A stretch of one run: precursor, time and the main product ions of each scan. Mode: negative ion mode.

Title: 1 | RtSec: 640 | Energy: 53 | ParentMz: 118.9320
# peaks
59.0138[100.0]
71.0140[23.2]
91.9759[43.8]
END

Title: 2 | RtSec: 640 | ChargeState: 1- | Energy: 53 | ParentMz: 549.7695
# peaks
56.7291[78.5]
68.1388[84.2]
76.3932[89.9]
143.6604[93.9]
265.2539[100.0]
END

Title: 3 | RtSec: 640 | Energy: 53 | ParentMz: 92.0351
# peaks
50.7172[7.9]
53.5784[7.9]
66.4693[9.2]
92.0353[100.0]
END

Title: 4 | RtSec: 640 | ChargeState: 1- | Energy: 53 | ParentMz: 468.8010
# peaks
91.9732[100.0]
93.0910[32.8]
227.2147[39.3]
318.7686[33.7]
END

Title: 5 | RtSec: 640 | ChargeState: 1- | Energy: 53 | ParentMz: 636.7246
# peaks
58.9954[23.4]
59.0489[26.0]
91.9731[100.0]
128.9618[37.5]
267.1522[26.9]
382.8419[39.5]
END

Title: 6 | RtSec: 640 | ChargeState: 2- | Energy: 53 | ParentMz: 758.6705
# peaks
122.6025[68.9]
150.7723[88.7]
239.0625[96.7]
909.3188[95.6]
1104.6781[100.0]
END

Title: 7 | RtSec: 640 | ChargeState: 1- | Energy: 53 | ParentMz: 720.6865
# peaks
65.0221[25.4]
80.0677[26.8]
91.9757[100.0]
128.9603[28.5]
149.1169[27.8]
189.8187[30.9]
217.1905[37.0]
252.0843[29.4]
353.9860[28.3]
644.6367[31.4]
END

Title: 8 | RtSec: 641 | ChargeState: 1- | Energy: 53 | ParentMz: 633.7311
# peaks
91.9739[100.0]
94.8772[21.4]
118.0498[23.8]
128.9612[28.4]
178.2276[22.9]
269.7688[22.2]
282.2117[25.9]
564.4166[28.9]
END

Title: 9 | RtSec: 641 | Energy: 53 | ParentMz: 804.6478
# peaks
84.9290[24.0]
91.9752[100.0]
161.1841[21.9]
188.0266[23.4]
190.9692[24.8]
202.8678[21.3]
329.7116[26.8]
549.3765[25.2]
662.5973[25.2]
END

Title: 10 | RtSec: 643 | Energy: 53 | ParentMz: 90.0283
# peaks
50.3201[3.7]
61.9235[5.1]
66.8087[4.0]
77.6645[5.5]
88.0129[4.9]
90.0284[100.0]
END

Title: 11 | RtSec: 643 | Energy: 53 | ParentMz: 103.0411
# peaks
57.0344[75.7]
59.0135[100.0]
62.9007[21.3]
73.0294[48.9]
103.0412[92.6]
END

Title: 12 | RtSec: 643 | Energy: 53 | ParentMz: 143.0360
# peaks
56.2158[71.7]
60.0608[89.5]
63.1322[89.6]
63.1610[93.0]
65.7473[76.6]
66.5914[85.1]
69.3559[83.8]
71.0141[100.0]
90.1358[97.0]
91.9743[85.6]
END

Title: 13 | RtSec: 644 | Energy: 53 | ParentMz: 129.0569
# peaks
50.3646[95.1]
54.5432[80.5]
74.1973[96.2]
84.4620[85.7]
124.5790[100.0]
END

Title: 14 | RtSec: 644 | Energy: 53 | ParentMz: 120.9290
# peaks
56.9525[87.0]
96.9540[93.5]
117.1579[100.0]
END

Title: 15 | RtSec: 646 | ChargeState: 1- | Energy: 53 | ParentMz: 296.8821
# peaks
51.9144[73.6]
52.9702[81.4]
229.0926[100.0]
251.2094[94.4]
END

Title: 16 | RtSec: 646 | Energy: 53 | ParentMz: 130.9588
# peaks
55.7031[43.6]
58.2253[49.0]
59.7454[44.4]
67.8581[54.6]
77.9504[47.7]
82.5253[54.3]
82.5450[43.8]
85.0300[100.0]
85.7515[48.8]
94.2548[64.2]
END

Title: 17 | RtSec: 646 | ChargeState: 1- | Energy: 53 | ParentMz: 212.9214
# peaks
56.7162[64.4]
61.5878[61.3]
61.8147[67.5]
61.9882[78.2]
71.3281[74.9]
90.5542[78.4]
129.5447[93.6]
176.6935[83.0]
184.1948[84.5]
190.2599[100.0]
END

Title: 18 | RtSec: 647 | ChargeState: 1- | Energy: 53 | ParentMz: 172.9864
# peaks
56.8822[25.5]
59.3789[21.9]
71.0513[27.5]
89.0250[100.0]
93.8453[28.3]
137.7265[25.6]
151.1371[27.7]
END

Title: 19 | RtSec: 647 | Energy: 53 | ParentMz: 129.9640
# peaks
50.0102[77.4]
59.3840[72.0]
78.1638[100.0]
78.8254[90.8]
82.7115[89.0]
104.8494[82.8]
END

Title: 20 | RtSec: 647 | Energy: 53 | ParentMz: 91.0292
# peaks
64.7588[16.9]
65.5041[20.0]
65.8340[15.4]
66.8061[19.7]
71.6879[16.3]
75.3392[18.1]
87.9384[17.9]
91.0293[100.0]
END

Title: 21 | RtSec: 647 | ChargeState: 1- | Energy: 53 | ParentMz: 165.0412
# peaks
61.7213[23.3]
69.1043[23.6]
74.6247[25.2]
75.0089[100.0]
78.9692[29.4]
106.6764[26.0]
117.2105[28.8]
130.7692[28.3]
149.7041[27.5]
157.7641[27.9]
165.0407[31.2]
END

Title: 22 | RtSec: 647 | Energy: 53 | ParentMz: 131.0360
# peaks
55.0274[66.8]
82.0584[62.1]
85.0301[100.0]
END

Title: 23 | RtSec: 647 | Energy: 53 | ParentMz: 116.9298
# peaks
51.9427[34.5]
71.0503[39.6]
73.0298[100.0]
95.9077[42.1]
END

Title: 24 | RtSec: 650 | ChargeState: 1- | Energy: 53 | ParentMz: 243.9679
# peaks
91.9733[93.7]
99.5695[81.3]
99.9267[100.0]
END

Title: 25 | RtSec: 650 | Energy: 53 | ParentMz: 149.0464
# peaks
56.0038[34.6]
58.9339[39.7]
66.0787[40.1]
67.9540[43.6]
71.0141[63.2]
89.0247[96.1]
95.9664[41.6]
149.0464[100.0]
END

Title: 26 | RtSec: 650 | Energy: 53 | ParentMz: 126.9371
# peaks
62.0004[33.4]
65.5341[36.8]
82.9466[100.0]
END

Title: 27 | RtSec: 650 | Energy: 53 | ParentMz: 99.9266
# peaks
77.9828[100.0]
82.1091[86.7]
95.1304[84.8]
END

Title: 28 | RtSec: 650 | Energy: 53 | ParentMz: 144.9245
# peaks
51.3971[82.6]
57.2345[83.3]
58.8833[71.2]
85.6033[82.0]
113.6079[100.0]
END

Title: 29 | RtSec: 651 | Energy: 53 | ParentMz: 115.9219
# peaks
56.5492[85.9]
72.6848[89.1]
108.2037[92.7]
108.5073[100.0]
END

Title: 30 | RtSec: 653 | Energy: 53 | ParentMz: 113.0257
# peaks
55.0187[13.9]
57.0344[34.1]
68.9959[58.7]
85.0301[100.0]
113.0260[26.1]
END

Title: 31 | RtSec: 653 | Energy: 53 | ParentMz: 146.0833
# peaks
59.0138[100.0]
91.8606[7.4]
146.0834[15.6]
END

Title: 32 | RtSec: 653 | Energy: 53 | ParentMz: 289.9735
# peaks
69.6653[83.2]
108.2027[85.3]
115.1995[89.3]
129.4141[94.4]
137.4834[84.3]
202.6886[92.0]
245.7899[100.0]
END

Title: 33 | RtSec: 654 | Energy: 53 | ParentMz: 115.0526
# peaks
51.2808[69.3]
62.3927[70.0]
64.1372[74.6]
87.8009[79.1]
88.7255[81.3]
91.9739[93.1]
97.0418[75.6]
115.0534[100.0]
END

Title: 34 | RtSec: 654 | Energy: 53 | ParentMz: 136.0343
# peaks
73.9969[33.4]
75.0089[63.5]
76.0124[100.0]
91.9728[72.5]
136.0345[66.9]
END

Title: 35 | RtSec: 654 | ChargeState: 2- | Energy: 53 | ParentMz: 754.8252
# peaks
125.2492[14.9]
125.5623[16.5]
129.0939[15.2]
149.5226[19.0]
149.8874[16.7]
585.7454[20.3]
754.8248[100.0]
END

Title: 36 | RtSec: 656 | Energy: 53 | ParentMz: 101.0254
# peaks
55.0187[47.8]
55.0262[26.0]
59.0137[100.0]
66.0008[28.7]
73.0297[90.1]
101.0257[79.4]
END

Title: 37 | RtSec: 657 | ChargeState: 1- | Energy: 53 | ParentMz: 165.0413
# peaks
66.0097[4.5]
79.9578[100.0]
80.9659[2.7]
87.0499[2.8]
124.0088[61.3]
END

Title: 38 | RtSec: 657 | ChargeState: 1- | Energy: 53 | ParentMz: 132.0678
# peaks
57.0343[37.3]
91.9772[25.2]
94.0069[25.8]
99.1323[24.8]
112.0421[64.6]
132.0677[100.0]
END

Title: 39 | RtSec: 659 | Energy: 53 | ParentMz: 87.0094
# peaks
50.3713[8.0]
87.0094[100.0]
END

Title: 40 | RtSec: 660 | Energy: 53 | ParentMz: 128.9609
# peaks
78.0458[23.0]
84.9439[24.0]
91.9758[100.0]
END

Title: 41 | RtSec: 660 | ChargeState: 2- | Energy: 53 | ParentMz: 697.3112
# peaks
104.3904[11.6]
109.0186[10.4]
137.0670[9.9]
139.8596[11.9]
181.1839[10.8]
227.0188[13.4]
312.1328[12.0]
344.8861[11.1]
486.7766[13.0]
516.2977[12.2]
697.3152[100.0]
END

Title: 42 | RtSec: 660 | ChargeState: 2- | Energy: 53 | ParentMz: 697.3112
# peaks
109.0185[25.8]
112.7859[12.6]
117.5301[13.4]
130.0635[16.9]
312.1300[16.8]
325.8120[16.3]
697.3113[100.0]
703.1748[15.3]
814.1428[16.6]
1033.1239[17.9]
1161.6404[16.7]
1325.8210[20.3]
1356.4067[16.1]
END

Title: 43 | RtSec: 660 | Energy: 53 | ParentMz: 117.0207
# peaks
57.9166[32.0]
59.0138[42.8]
64.9046[36.1]
73.0297[100.0]
117.0207[65.6]
END

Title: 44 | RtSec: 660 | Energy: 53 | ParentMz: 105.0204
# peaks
59.0135[23.8]
61.0384[20.9]
72.9931[31.5]
76.0041[20.5]
105.0204[100.0]
END

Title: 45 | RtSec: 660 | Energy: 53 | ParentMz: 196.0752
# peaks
50.9248[57.7]
54.2252[71.7]
56.7230[62.0]
58.6000[68.3]
59.7385[65.5]
71.0890[84.3]
71.5015[78.5]
75.5709[71.7]
95.1138[77.8]
156.4852[100.0]
END

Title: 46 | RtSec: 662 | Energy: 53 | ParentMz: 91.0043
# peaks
58.3249[96.6]
59.4179[81.2]
62.6119[88.7]
62.9952[82.7]
78.3786[100.0]
84.0401[88.1]
END

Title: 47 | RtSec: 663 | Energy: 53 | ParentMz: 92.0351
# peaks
50.3862[7.3]
52.0580[7.7]
53.4477[7.1]
53.4574[6.4]
55.6345[8.0]
61.2416[7.5]
62.0611[7.3]
92.0353[100.0]
END

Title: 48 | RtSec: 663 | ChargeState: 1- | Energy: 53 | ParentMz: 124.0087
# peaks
64.9703[2.4]
79.9576[100.0]
106.9819[3.4]
124.0085[40.7]
END

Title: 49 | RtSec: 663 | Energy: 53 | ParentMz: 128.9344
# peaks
50.1373[77.1]
60.4325[79.0]
66.2552[100.0]
82.9690[83.1]
84.9439[94.8]
123.3475[97.7]
END

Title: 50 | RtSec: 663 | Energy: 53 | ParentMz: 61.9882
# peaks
61.9883[100.0]
END

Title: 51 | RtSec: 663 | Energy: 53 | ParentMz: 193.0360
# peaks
51.8296[88.0]
59.9056[70.8]
66.1159[100.0]
161.0076[90.5]
END

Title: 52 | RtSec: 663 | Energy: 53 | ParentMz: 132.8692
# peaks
50.0013[5.1]
52.9883[5.7]
71.0138[8.1]
91.9742[7.0]
115.0049[7.6]
132.8690[100.0]
END

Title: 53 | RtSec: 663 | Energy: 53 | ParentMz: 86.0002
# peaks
56.5653[26.5]
60.4998[26.4]
68.8194[26.4]
86.0003[100.0]
END

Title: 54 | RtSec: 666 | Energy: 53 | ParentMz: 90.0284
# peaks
51.4049[3.6]
58.8025[3.7]
72.4702[4.1]
77.4653[4.1]
87.8952[4.0]
90.0285[100.0]
END

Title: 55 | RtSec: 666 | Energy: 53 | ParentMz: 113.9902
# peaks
59.3806[41.3]
71.9816[42.3]
81.3556[48.0]
85.7781[43.4]
91.9746[100.0]
END

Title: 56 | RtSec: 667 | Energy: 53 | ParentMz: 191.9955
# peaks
79.9577[100.0]
124.0087[77.2]
END

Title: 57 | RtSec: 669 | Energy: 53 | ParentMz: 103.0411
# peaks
57.0344[98.2]
58.0523[32.4]
59.0137[100.0]
73.0295[77.0]
91.9719[51.9]
91.9770[90.2]
92.9541[51.0]
100.9506[39.4]
103.0414[88.1]
END

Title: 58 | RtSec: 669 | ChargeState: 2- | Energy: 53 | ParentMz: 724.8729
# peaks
112.9871[100.0]
180.9739[6.0]
248.9601[4.6]
316.9477[7.1]
384.9358[6.3]
452.9230[31.3]
520.9103[17.6]
588.8983[39.8]
656.8860[8.1]
724.8746[3.9]
END

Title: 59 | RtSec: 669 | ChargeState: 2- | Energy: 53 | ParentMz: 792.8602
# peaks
112.9871[100.0]
180.9739[10.6]
248.9606[10.0]
316.9475[8.2]
384.9356[10.2]
452.9231[11.5]
520.9102[50.5]
588.8982[30.4]
656.8862[58.6]
724.8732[16.2]
792.8622[10.1]
860.8497[4.6]
928.8391[4.8]
996.8246[5.2]
END

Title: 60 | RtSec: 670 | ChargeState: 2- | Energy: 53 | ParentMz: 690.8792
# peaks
112.9871[100.0]
180.9743[11.0]
248.9605[14.8]
316.9474[11.7]
384.9360[11.6]
452.9238[13.3]
520.9131[14.0]
588.9011[15.5]
656.8832[15.5]
724.8757[10.5]
792.8596[13.1]
807.2938[4.0]
860.8461[12.2]
928.8450[4.5]
END

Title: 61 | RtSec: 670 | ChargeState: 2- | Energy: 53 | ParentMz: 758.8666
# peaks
112.9871[100.0]
180.9742[10.8]
248.9601[13.9]
316.9485[8.8]
384.9357[8.5]
452.9219[11.5]
520.9091[9.2]
588.8967[13.0]
656.8840[8.9]
724.8719[10.1]
792.8631[8.7]
860.8475[12.2]
928.8383[11.6]
996.8262[9.9]
END

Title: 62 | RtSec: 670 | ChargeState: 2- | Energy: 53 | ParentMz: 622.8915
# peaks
91.9729[100.0]
91.9776[89.4]
137.1242[89.5]
139.0935[65.0]
389.0643[70.8]
485.3416[75.1]
731.6119[89.2]
1105.7542[85.4]
END

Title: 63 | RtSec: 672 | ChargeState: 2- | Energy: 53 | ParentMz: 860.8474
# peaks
180.9740[27.9]
248.9606[19.7]
316.9474[11.3]
452.9231[22.7]
520.9108[24.7]
588.8980[100.0]
656.8862[46.2]
724.8740[98.0]
792.8607[34.9]
860.8514[20.6]
996.8281[9.5]
1064.8215[9.3]
1132.8027[12.1]
1200.7949[10.0]
END

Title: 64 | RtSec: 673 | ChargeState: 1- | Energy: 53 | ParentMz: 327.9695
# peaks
79.9578[100.0]
91.9742[5.5]
106.9821[2.1]
124.0087[91.9]
191.9960[13.9]
END

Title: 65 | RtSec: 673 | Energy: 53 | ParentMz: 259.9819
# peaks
79.9577[100.0]
91.9732[8.5]
124.0086[84.4]
175.9431[6.8]
191.9949[15.6]
END

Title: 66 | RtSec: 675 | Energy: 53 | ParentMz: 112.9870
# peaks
50.0166[30.9]
84.9913[100.0]
91.9718[39.0]
91.9769[69.3]
96.9439[30.0]
END

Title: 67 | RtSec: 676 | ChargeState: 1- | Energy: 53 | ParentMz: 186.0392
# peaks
72.0092[32.0]
74.0249[55.3]
91.9747[3.4]
118.0525[100.0]
END

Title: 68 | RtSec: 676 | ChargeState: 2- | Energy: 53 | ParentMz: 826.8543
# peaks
180.9742[58.7]
248.9604[100.0]
316.9485[65.6]
384.9353[45.2]
520.9109[46.2]
588.8972[52.4]
656.8877[49.4]
792.8588[53.9]
860.8497[62.4]
928.8356[65.8]
996.8246[73.4]
1064.8127[92.5]
1132.7886[75.3]
1200.7809[63.3]
END

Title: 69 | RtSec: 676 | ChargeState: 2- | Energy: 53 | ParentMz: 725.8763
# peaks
112.9871[100.0]
113.9906[22.5]
180.9748[5.5]
248.9616[4.0]
316.9468[8.6]
385.9373[3.5]
452.9229[16.1]
453.9251[14.1]
520.9080[5.0]
521.9139[10.2]
588.8969[11.2]
589.9014[36.0]
657.8916[6.8]
725.8759[4.0]
END

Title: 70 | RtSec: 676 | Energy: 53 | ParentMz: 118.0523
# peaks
72.0093[56.4]
74.0250[100.0]
118.0525[32.9]
END

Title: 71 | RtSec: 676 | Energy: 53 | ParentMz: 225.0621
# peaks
63.9851[38.3]
76.0381[41.8]
89.0246[63.1]
91.9716[70.8]
91.9776[100.0]
END

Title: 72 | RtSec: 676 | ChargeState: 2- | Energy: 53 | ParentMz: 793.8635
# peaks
112.9871[100.0]
113.9899[13.8]
180.9739[13.2]
248.9603[13.9]
316.9470[7.7]
384.9334[6.8]
520.9086[14.5]
521.9129[29.1]
588.8996[11.9]
589.9007[25.3]
656.8838[11.7]
657.8865[42.4]
724.8765[8.0]
725.8814[22.3]
END

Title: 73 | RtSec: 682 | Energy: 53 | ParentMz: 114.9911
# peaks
62.8191[23.6]
64.4983[23.6]
70.6413[24.5]
73.8381[23.8]
74.5521[23.6]
91.9727[100.0]
END

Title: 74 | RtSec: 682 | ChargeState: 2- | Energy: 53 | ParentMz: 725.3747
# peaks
112.9871[100.0]
180.9740[7.2]
248.9605[6.0]
316.9478[7.9]
384.9353[6.9]
452.9229[26.5]
520.9102[16.8]
588.8983[33.9]
656.8851[7.8]
END

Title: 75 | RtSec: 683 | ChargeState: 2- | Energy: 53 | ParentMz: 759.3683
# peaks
112.9870[100.0]
180.9739[10.7]
248.9609[14.4]
316.9495[13.2]
384.9375[11.6]
452.9227[7.9]
520.9100[9.9]
588.8987[11.8]
656.8851[10.7]
724.8714[9.9]
792.8674[9.7]
860.8467[7.6]
928.8307[14.1]
996.8215[8.1]
END

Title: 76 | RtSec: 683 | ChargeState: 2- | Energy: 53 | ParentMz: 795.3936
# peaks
112.9872[100.0]
118.0522[17.2]
136.0066[11.2]
186.0389[20.4]
214.2430[14.9]
229.9117[11.9]
237.7236[13.6]
273.8105[13.0]
372.6321[15.4]
590.9065[19.2]
754.6262[19.3]
856.7059[16.8]
860.8802[19.6]
1445.8239[20.0]
END

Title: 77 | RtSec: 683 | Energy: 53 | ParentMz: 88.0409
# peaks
53.9692[3.1]
58.1635[2.8]
69.1079[3.3]
71.5285[3.5]
75.0846[3.3]
80.8180[3.6]
88.0410[100.0]
END

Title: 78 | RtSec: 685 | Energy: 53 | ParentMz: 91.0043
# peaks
58.4256[83.0]
58.6445[72.7]
59.7483[88.5]
74.3129[100.0]
END

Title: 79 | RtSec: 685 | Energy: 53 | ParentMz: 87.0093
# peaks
50.6006[9.7]
57.5178[11.3]
60.2329[12.2]
62.1545[10.8]
71.0839[11.6]
71.5958[12.8]
74.8449[11.9]
87.0093[100.0]
END

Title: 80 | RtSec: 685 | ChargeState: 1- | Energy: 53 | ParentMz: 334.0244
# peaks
88.0410[100.0]
91.9748[7.4]
112.9871[13.7]
130.0633[9.8]
198.0512[16.1]
END

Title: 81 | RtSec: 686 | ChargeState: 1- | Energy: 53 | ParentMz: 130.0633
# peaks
61.9882[4.1]
68.0889[2.7]
88.0411[100.0]
END

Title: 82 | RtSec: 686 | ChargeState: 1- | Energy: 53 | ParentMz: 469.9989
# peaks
84.9915[2.8]
88.0409[100.0]
91.9763[4.4]
112.9869[22.1]
130.0631[14.5]
198.0513[3.4]
248.9606[12.2]
334.0245[14.1]
402.0109[8.8]
435.7841[3.6]
END

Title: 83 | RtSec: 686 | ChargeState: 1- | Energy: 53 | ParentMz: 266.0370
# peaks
68.0952[5.5]
86.9025[6.0]
88.0409[100.0]
91.9749[17.0]
112.0532[5.6]
130.0633[10.6]
198.0501[11.0]
END

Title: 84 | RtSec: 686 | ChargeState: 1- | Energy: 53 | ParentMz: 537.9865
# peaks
88.0410[100.0]
91.9763[11.5]
112.0532[5.5]
112.9870[49.2]
130.0634[18.1]
156.0293[6.5]
316.9489[20.4]
334.0237[9.2]
393.9985[4.9]
402.0108[20.6]
404.3062[4.7]
469.9996[5.3]
488.3929[5.5]
END

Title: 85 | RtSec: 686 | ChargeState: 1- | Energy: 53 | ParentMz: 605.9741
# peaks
88.0410[100.0]
91.9724[9.8]
112.9870[50.6]
115.0739[5.1]
130.0638[19.5]
156.0284[4.3]
223.0404[4.3]
248.9607[11.1]
297.0579[4.4]
316.9458[5.8]
384.9365[11.6]
394.7842[4.8]
469.9983[9.4]
537.9871[5.0]
END

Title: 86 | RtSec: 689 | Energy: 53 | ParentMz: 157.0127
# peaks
89.0251[100.0]
129.0193[2.3]
150.5681[2.1]
END

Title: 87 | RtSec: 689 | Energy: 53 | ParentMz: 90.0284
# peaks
51.9558[5.1]
66.2677[5.6]
75.4223[6.2]
85.0509[5.4]
90.0284[100.0]
END

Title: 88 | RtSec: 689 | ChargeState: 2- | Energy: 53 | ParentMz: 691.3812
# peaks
112.9871[100.0]
180.9740[12.5]
248.9598[9.6]
316.9485[13.1]
384.9363[12.1]
452.9233[9.2]
520.9117[15.0]
542.3924[6.3]
588.9010[11.6]
656.8853[14.4]
724.8733[9.1]
792.8562[10.0]
860.8460[14.0]
928.8367[9.5]
END

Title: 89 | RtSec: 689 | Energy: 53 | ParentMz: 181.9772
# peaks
52.5848[90.0]
89.8503[100.0]
101.5602[81.6]
113.9905[85.5]
126.7594[85.8]
136.3615[94.3]
153.8657[88.7]
END

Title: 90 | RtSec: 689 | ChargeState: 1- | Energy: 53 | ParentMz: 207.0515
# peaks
54.0054[28.2]
63.2441[29.8]
90.6389[36.2]
91.9771[100.0]
92.7545[32.2]
105.7314[37.9]
END

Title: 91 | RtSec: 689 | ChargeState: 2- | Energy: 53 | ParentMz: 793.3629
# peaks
112.9871[100.0]
180.9740[10.8]
248.9606[10.9]
316.9471[10.0]
384.9354[11.9]
452.9228[13.8]
520.9102[43.6]
588.8988[28.0]
656.8860[51.8]
724.8738[14.1]
860.8488[6.6]
928.8346[6.1]
996.8170[5.3]
1064.8192[4.5]
END

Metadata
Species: Rattus norvegicus
Instrument: Thermo Q Exactive Orbitrap
Material: serum
Treatment: fluoxetine
Dose: 15 mg/kg/day
Time: 3 weeks treatment
Health: control (group housed)
This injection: group: Control
Project: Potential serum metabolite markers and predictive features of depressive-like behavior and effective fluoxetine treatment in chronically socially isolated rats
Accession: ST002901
